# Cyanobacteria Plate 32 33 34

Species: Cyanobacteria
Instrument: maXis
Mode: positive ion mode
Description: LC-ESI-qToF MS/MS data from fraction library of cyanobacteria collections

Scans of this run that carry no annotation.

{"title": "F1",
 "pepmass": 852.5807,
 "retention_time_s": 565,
 "peakList": [[233.1533, 1000], [234.1562, 404], [852.5872, 256], [277.1792, 82], [849.6362, 80], [278.1868, 56], [849.5332, 48], [285.2513, 48], [313.2887, 45], [315.0988, 45]]}

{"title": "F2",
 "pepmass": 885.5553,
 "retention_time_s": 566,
 "peakList": [[885.5541, 1000], [216.1422, 493], [218.1385, 476], [217.1437, 284], [695.4357, 235], [669.4288, 110], [696.4432, 91], [881.6023, 87], [880.5863, 72], [882.5936, 67]]}

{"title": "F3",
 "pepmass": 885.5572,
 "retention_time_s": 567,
 "peakList": [[885.5558, 1000], [216.1410, 538], [218.1382, 257], [669.4124, 187], [695.4378, 183], [881.6070, 157], [217.1470, 146], [882.6073, 124], [696.4478, 113], [670.4260, 102]]}

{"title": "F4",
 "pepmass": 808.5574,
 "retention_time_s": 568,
 "peakList": [[233.1543, 1000], [808.5601, 487], [231.0590, 225], [234.1575, 213], [292.0781, 187], [277.1776, 183], [183.1183, 78], [311.2562, 70], [805.3877, 67], [806.6100, 58]]}

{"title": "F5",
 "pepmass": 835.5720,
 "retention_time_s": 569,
 "peakList": [[216.1420, 1000], [217.1446, 118], [835.5705, 106], [218.1406, 42]]}

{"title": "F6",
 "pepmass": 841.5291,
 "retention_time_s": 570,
 "peakList": [[841.5284, 1000], [216.1420, 383], [651.4084, 229], [218.1380, 216], [217.1424, 211], [625.3932, 204], [652.4079, 99], [837.5785, 88], [626.4031, 71], [219.1442, 67]]}

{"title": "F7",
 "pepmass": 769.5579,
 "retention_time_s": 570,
 "peakList": [[769.5596, 1000], [147.1126, 107], [159.1188, 96], [580.4752, 86], [305.2101, 85], [767.4658, 85], [311.2540, 83], [123.1148, 82], [117.0688, 70], [125.1373, 64]]}

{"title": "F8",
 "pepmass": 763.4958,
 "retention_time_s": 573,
 "peakList": [[763.4974, 1000], [467.2613, 187], [495.2925, 130], [468.2590, 107], [761.4775, 86], [233.1939, 81], [761.5612, 80], [121.1033, 68], [496.2955, 63], [509.2785, 58]]}

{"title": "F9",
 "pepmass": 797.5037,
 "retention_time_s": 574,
 "peakList": [[797.5038, 1000], [607.3804, 284], [581.3648, 282], [216.1424, 205], [217.1440, 171], [218.1382, 118], [219.1429, 102], [608.3851, 96], [582.3670, 90], [736.4937, 36]]}

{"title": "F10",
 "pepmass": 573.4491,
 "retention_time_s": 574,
 "peakList": [[573.4494, 1000], [571.4185, 174], [236.2423, 68], [137.1326, 61], [219.1348, 57], [301.2194, 56], [237.2190, 56], [302.2159, 53], [272.2581, 46], [558.4321, 46]]}

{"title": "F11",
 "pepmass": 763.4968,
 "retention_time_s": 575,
 "peakList": [[763.4963, 1000], [495.2926, 100], [185.1557, 90], [467.2667, 83], [233.1631, 76], [537.3027, 63], [291.1928, 61], [155.1033, 60], [761.4790, 54], [283.2263, 48]]}

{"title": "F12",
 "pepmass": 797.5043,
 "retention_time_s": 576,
 "peakList": [[797.5051, 1000], [607.3810, 322], [581.3671, 228], [216.1422, 189], [217.1446, 129], [218.1384, 126], [608.3829, 117], [582.3681, 96], [793.5556, 44], [794.5309, 33]]}

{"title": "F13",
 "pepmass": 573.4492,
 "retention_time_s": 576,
 "peakList": [[573.4504, 1000], [571.4199, 388], [558.4225, 115], [299.1960, 84], [131.0832, 76], [301.2220, 72], [236.2350, 65], [318.2084, 64], [275.2009, 61], [557.4507, 59]]}

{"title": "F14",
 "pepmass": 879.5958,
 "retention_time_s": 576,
 "peakList": [[216.1417, 1000], [879.6033, 345], [217.1443, 179], [283.2239, 148], [311.2592, 134], [537.4479, 104], [218.1393, 99], [233.1902, 93], [520.4439, 87], [519.4437, 86]]}

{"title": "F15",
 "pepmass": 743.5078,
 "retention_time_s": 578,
 "peakList": [[743.5074, 1000], [216.1430, 238], [561.4518, 184], [297.2065, 112], [562.4576, 112], [325.2352, 79], [339.2878, 79], [223.1657, 47], [113.0983, 46], [353.2659, 41]]}

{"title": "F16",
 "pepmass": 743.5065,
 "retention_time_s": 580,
 "peakList": [[743.5064, 1000], [216.1418, 455], [561.4483, 89], [297.2081, 43], [562.4531, 37], [605.3680, 26], [244.0128, 25], [340.2922, 23], [339.2886, 22]]}

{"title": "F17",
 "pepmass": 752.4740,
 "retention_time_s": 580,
 "peakList": [[752.4736, 1000], [216.1414, 421], [563.3583, 202], [217.1424, 166], [537.3420, 133], [218.1374, 86], [750.5179, 61], [748.5239, 58], [244.1687, 50], [749.5876, 49]]}

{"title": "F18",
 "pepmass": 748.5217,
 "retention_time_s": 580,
 "peakList": [[216.1419, 1000], [217.1445, 161], [744.5087, 98], [745.5122, 96], [563.3573, 46], [748.5151, 45], [218.1389, 41]]}

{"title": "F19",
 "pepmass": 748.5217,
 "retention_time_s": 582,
 "peakList": [[216.1420, 1000], [217.1452, 378], [744.5107, 185], [748.5149, 138], [745.5096, 130], [218.1404, 110], [244.1642, 76], [172.1119, 59], [160.0800, 58], [563.3497, 47]]}

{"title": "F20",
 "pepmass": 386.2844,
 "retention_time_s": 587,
 "peakList": [[386.2842, 1000], [134.0965, 337], [314.1894, 152], [315.1966, 79], [135.0995, 43], [182.1010, 25], [349.3486, 16], [274.1610, 16], [300.1802, 16], [106.0681, 15]]}

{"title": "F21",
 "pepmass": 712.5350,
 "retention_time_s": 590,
 "peakList": [[591.2596, 1000], [592.2623, 393], [531.2385, 245], [559.2332, 176], [515.2404, 130], [560.2413, 125], [593.2650, 100], [485.2331, 87], [532.2418, 79], [459.2191, 65]]}

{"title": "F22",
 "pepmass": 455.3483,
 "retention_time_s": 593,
 "peakList": [[413.2663, 1000], [414.2662, 331], [455.3439, 95], [373.3775, 88], [415.2765, 70], [419.3866, 63], [151.1432, 55]]}

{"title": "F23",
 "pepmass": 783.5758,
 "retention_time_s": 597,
 "peakList": [[393.2998, 1000], [413.2677, 527], [394.3022, 238], [414.2713, 125], [301.1418, 54]]}

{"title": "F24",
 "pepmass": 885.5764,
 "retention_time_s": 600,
 "peakList": [[495.2990, 1000], [413.2677, 308], [496.3028, 262], [414.2712, 95], [491.3734, 69], [883.5985, 52], [496.3676, 47]]}

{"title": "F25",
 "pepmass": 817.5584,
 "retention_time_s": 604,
 "peakList": [[413.2644, 1000], [427.2816, 711], [428.2866, 282], [414.2663, 245], [301.1391, 181], [431.3492, 131], [429.2368, 120], [425.3565, 111], [231.1372, 96], [815.5262, 86]]}

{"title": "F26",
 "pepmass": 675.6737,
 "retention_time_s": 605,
 "peakList": [[338.3416, 1000], [339.3454, 365], [673.5239, 184], [321.3127, 107], [156.1398, 98], [285.1637, 89], [231.9393, 78], [236.9479, 78], [142.1209, 76], [340.3532, 74]]}

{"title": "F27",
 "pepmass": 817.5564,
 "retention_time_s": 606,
 "peakList": [[413.2646, 1000], [427.2815, 739], [517.2765, 382], [333.2399, 369], [414.2700, 318], [334.2465, 281], [429.2395, 202], [635.4626, 200], [428.2863, 196], [815.5444, 136]]}

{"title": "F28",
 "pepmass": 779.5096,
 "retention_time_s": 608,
 "peakList": [[393.2980, 1000], [413.2679, 567], [394.3015, 122], [371.3158, 88], [149.0211, 74], [189.0161, 60], [777.5200, 56], [647.3545, 52], [167.0323, 49], [386.2806, 48]]}

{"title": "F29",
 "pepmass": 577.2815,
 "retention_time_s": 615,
 "peakList": [[577.2820, 1000], [549.2872, 349], [503.2446, 334], [550.2927, 197], [476.2204, 169], [504.2476, 133], [421.2400, 109], [142.9379, 107], [551.2891, 97], [477.2236, 80]]}

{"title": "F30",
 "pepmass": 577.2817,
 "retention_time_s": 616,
 "peakList": [[577.2817, 1000], [503.2429, 336], [549.2880, 335], [421.2387, 162], [504.2463, 158], [476.2206, 147], [550.2925, 128], [505.2540, 74], [551.2940, 71], [406.2107, 67]]}

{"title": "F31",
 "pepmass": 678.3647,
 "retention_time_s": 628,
 "peakList": [[591.2614, 1000], [592.2665, 370], [531.2444, 348], [559.2284, 262], [515.2441, 233], [532.2456, 158], [560.2388, 152], [485.2305, 115], [516.2422, 115], [593.2634, 111]]}

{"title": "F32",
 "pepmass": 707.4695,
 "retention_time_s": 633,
 "peakList": [[707.4691, 1000], [105.0681, 64], [705.4944, 64], [380.2344, 56], [177.1050, 55], [705.5383, 49], [480.1068, 46], [704.4978, 44], [393.2158, 40]]}

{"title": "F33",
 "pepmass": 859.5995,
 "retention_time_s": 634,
 "peakList": [[441.2966, 1000], [442.3016, 244], [443.3083, 46]]}

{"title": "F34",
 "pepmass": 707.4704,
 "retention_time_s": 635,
 "peakList": [[707.4681, 1000], [687.5179, 85], [159.0789, 73], [260.2336, 56], [530.4887, 54], [704.5574, 50], [480.1026, 45], [688.5345, 43], [481.2695, 42], [705.4960, 40]]}

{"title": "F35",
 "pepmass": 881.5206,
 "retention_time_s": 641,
 "peakList": [[881.5214, 1000], [683.3531, 152], [309.1683, 152], [779.4512, 119], [879.6198, 119], [595.3477, 114], [879.5506, 107], [286.2424, 84], [181.1036, 77], [677.3759, 73]]}

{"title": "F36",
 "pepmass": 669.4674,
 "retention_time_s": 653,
 "peakList": [[669.4652, 1000], [667.4869, 304], [666.9873, 135], [301.2195, 92], [214.1580, 89], [666.4661, 84], [173.1528, 81], [254.1052, 78], [231.2024, 64], [667.4118, 58]]}

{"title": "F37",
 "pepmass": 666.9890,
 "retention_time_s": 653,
 "peakList": [[666.9913, 1000], [173.1545, 629], [665.4642, 593], [665.0115, 413], [272.6969, 317], [117.0902, 288], [664.4509, 278], [658.9745, 272], [664.4954, 251], [272.2011, 246]]}

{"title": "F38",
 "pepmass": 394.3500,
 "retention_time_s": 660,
 "peakList": [[394.3500, 1000], [134.0973, 224], [323.2605, 70], [322.2534, 65], [135.1001, 28], [324.2656, 11], [355.2504, 9]]}

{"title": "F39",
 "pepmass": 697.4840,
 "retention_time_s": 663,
 "peakList": [[697.4841, 1000], [695.4634, 185], [264.2679, 98], [283.2257, 69], [520.4992, 65]]}

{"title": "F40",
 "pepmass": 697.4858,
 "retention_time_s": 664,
 "peakList": [[697.4849, 1000], [264.2697, 172], [695.4706, 84], [265.2668, 76], [682.5552, 72], [520.5047, 61], [695.5567, 49], [166.0949, 46], [683.5563, 42], [694.5573, 40]]}

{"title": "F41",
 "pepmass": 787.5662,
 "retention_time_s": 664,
 "peakList": [[787.5676, 1000], [535.3239, 277], [536.3232, 108], [785.5883, 102], [783.6066, 91], [785.5148, 80], [784.5963, 74], [295.2585, 66], [721.4811, 64], [722.5668, 56]]}

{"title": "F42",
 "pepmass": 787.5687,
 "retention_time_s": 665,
 "peakList": [[787.5679, 1000], [535.3227, 318], [536.3286, 143], [785.5147, 117], [785.6133, 61], [260.2481, 50], [784.6000, 45], [295.2599, 44], [296.2640, 43], [783.6031, 38]]}

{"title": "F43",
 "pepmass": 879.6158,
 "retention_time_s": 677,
 "peakList": [[879.6174, 1000], [255.2315, 299], [875.6615, 160], [877.6650, 136], [213.1163, 95], [323.2557, 83], [233.1862, 78], [105.0714, 61], [876.6495, 59], [313.2881, 57]]}

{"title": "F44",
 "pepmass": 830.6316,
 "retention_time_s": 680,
 "peakList": [[255.2319, 1000], [256.2356, 306], [830.6354, 305], [166.0990, 114], [233.1917, 102], [579.3544, 81], [827.6227, 78], [257.2345, 77], [147.0799, 62], [277.2150, 59]]}

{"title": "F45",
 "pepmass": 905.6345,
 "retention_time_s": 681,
 "peakList": [[905.6329, 1000], [282.2499, 275], [901.6835, 222], [281.2458, 204], [902.6799, 118], [147.0798, 77], [575.2715, 60], [165.0957, 55], [283.2537, 51], [903.5663, 48]]}

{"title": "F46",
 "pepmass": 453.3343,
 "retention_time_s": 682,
 "peakList": [[453.3336, 1000], [187.0362, 697]]}

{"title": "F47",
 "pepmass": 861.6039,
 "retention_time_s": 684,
 "peakList": [[861.6080, 1000], [281.2501, 222], [282.2503, 135], [857.6422, 133], [858.5432, 83], [145.0979, 58], [609.7699, 58], [859.5917, 56], [858.6590, 53], [579.3818, 44]]}

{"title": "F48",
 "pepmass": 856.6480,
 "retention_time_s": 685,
 "peakList": [[281.2479, 1000], [856.6538, 431], [282.2523, 234], [233.1872, 140], [277.2170, 100], [147.0808, 99], [133.0856, 90], [125.0946, 78], [191.1066, 62], [325.2728, 60]]}

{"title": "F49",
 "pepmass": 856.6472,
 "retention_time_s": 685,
 "peakList": [[281.2469, 1000], [856.6479, 346], [282.2531, 154], [233.1877, 86], [277.2143, 70], [259.2122, 69], [165.0929, 59], [278.2161, 59], [161.1180, 45]]}

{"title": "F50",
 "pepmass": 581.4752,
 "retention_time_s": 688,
 "peakList": [[581.4766, 1000], [254.2834, 93], [564.5209, 88], [142.9376, 83], [579.5168, 72], [352.4008, 56], [560.5014, 53], [579.3494, 51], [579.3947, 48]]}

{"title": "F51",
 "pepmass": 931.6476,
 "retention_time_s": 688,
 "peakList": [[931.6496, 1000], [927.6901, 134], [307.2628, 123], [308.2660, 105], [929.7133, 100], [151.1496, 84], [278.2306, 84], [928.7025, 82], [929.6111, 73], [289.1727, 71]]}

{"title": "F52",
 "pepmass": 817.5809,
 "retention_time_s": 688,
 "peakList": [[817.5796, 1000], [749.5145, 293], [535.3170, 125], [281.2513, 110], [467.2585, 77], [813.6284, 71], [282.2475, 65], [815.6131, 60], [814.6345, 51], [815.5073, 48]]}

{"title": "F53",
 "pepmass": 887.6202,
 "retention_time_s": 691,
 "peakList": [[887.6185, 1000], [308.2652, 196], [307.2624, 188], [884.6612, 150], [269.2481, 127], [121.0633, 122], [883.6572, 121], [109.0998, 87], [149.0976, 64], [277.2205, 64]]}

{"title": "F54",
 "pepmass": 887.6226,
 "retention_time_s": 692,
 "peakList": [[887.6193, 1000], [883.6643, 124], [269.2490, 86], [884.6682, 81], [307.2599, 57], [270.2505, 55], [165.0892, 52], [133.0868, 50], [308.2630, 43], [234.1870, 39]]}

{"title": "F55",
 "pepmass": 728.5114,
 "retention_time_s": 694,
 "peakList": [[262.2537, 1000], [725.5204, 864], [728.5156, 778], [725.0343, 650], [709.5834, 558], [724.5013, 526], [708.5766, 511], [726.5195, 483], [263.2566, 477], [726.0348, 425]]}

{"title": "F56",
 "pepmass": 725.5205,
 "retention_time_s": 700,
 "peakList": [[725.5173, 1000], [723.5014, 424], [262.2538, 113], [469.2766, 92], [173.1513, 89], [723.5716, 85], [685.4354, 80], [339.2937, 78], [467.2667, 61], [285.2402, 51]]}

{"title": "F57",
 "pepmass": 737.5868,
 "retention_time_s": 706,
 "peakList": [[737.5894, 1000], [735.5785, 65], [124.0849, 59], [243.1158, 48], [495.2897, 47], [297.2721, 46], [483.3055, 37], [457.3451, 32], [484.3088, 27], [211.2113, 25]]}

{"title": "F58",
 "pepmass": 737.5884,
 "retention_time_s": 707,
 "peakList": [[737.5876, 1000], [735.5700, 82], [243.1159, 66], [457.3502, 48], [137.1298, 42], [483.2973, 42], [735.4901, 42], [166.0975, 40], [497.3119, 32], [509.3486, 27]]}

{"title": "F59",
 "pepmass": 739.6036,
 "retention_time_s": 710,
 "peakList": [[739.6041, 1000], [737.5884, 264], [737.5189, 120], [303.1441, 88], [243.1233, 51], [151.0957, 47], [395.2213, 43], [736.5813, 39], [315.2514, 32], [469.2954, 28]]}

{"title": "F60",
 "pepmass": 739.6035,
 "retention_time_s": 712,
 "peakList": [[739.6026, 1000], [737.5876, 354], [737.5181, 146], [736.5689, 77], [201.1611, 69], [304.1501, 64], [409.2241, 47], [618.4114, 47], [736.6170, 42], [243.1232, 41]]}

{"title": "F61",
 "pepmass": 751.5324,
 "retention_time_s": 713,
 "peakList": [[751.5297, 1000], [749.5179, 512], [467.2538, 186], [173.1504, 118], [115.1141, 75], [523.3189, 73], [272.1961, 69], [468.2632, 69], [243.1814, 68], [487.3206, 66]]}

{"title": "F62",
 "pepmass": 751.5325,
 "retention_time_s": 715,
 "peakList": [[751.5325, 1000], [749.5141, 146], [214.1590, 38], [467.2603, 37], [523.3205, 32], [185.1321, 27], [173.1542, 26], [748.5714, 23], [325.2381, 22], [285.2449, 21]]}

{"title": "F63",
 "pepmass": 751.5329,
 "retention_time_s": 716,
 "peakList": [[751.5332, 1000], [749.5168, 75], [523.3274, 36], [214.1548, 27], [115.1101, 27], [272.1975, 26], [467.2681, 24], [185.1360, 20], [173.1541, 20], [117.0905, 19]]}

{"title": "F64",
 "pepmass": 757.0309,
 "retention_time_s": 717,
 "peakList": [[757.0323, 1000], [754.5478, 504], [753.5371, 421], [754.0547, 358], [173.1539, 219], [755.5253, 181], [115.1107, 147], [330.2369, 115], [214.1519, 108], [138.0538, 102]]}

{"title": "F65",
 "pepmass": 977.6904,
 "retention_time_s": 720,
 "peakList": [[977.6887, 1000], [309.2783, 305], [310.2817, 233], [973.7354, 81], [974.7378, 75], [233.1891, 58], [121.0650, 50], [311.2860, 47], [277.2141, 42], [354.3121, 39]]}

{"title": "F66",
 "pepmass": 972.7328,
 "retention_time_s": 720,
 "peakList": [[309.2790, 1000], [972.7349, 485], [310.2821, 213], [277.2134, 124], [233.1861, 99], [165.0918, 79], [234.1947, 70], [278.2170, 68], [311.2831, 57], [259.2026, 45]]}

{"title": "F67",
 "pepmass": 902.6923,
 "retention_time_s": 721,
 "peakList": [[283.2644, 1000], [902.6896, 652], [277.2199, 232], [284.2679, 227], [233.1906, 180], [285.2733, 80], [259.2032, 66], [234.1951, 48], [900.6459, 48], [121.0661, 45]]}

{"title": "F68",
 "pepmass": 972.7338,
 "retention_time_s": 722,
 "peakList": [[309.2798, 1000], [972.7322, 206], [310.2831, 147], [233.1866, 109], [277.2162, 90], [234.1956, 78], [147.0786, 40]]}

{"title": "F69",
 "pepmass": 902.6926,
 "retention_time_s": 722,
 "peakList": [[283.2633, 1000], [902.6905, 532], [284.2667, 458], [233.1884, 273], [165.0932, 116], [284.3045, 91], [900.6270, 87], [147.0787, 75], [327.2943, 63], [277.2163, 57]]}

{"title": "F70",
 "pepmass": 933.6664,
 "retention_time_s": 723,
 "peakList": [[933.6677, 1000], [309.2796, 204], [310.2807, 139], [930.7184, 116], [929.7163, 99], [233.1898, 53], [311.2844, 52], [278.2200, 42], [277.2159, 36], [932.1531, 28]]}

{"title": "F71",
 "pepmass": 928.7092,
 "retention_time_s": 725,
 "peakList": [[309.2797, 1000], [928.7113, 322], [310.2834, 222], [277.2164, 116], [233.1914, 68], [165.0923, 47]]}

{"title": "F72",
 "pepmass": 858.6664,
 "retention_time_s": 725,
 "peakList": [[283.2640, 1000], [858.6656, 468], [284.2677, 231], [233.1897, 118], [277.2137, 61], [209.1134, 52]]}

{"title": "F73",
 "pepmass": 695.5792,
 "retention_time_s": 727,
 "peakList": [[695.5803, 1000], [693.5611, 196], [693.3219, 15], [259.1150, 11], [199.0957, 10]]}

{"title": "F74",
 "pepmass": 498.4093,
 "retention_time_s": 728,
 "peakList": [[498.4083, 1000], [426.3141, 215], [386.2846, 165], [308.2360, 148], [387.2902, 122], [274.1568, 117], [196.1120, 116], [314.1883, 105], [427.3195, 86], [309.2441, 84]]}

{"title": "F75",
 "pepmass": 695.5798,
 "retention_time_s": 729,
 "peakList": [[695.5793, 1000], [693.5635, 174], [259.1168, 14], [199.0941, 13]]}

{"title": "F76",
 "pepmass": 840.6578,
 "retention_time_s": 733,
 "peakList": [[309.2800, 1000], [840.6562, 447], [310.2834, 249], [233.1906, 86], [277.2179, 73], [311.2845, 45], [147.0798, 41]]}
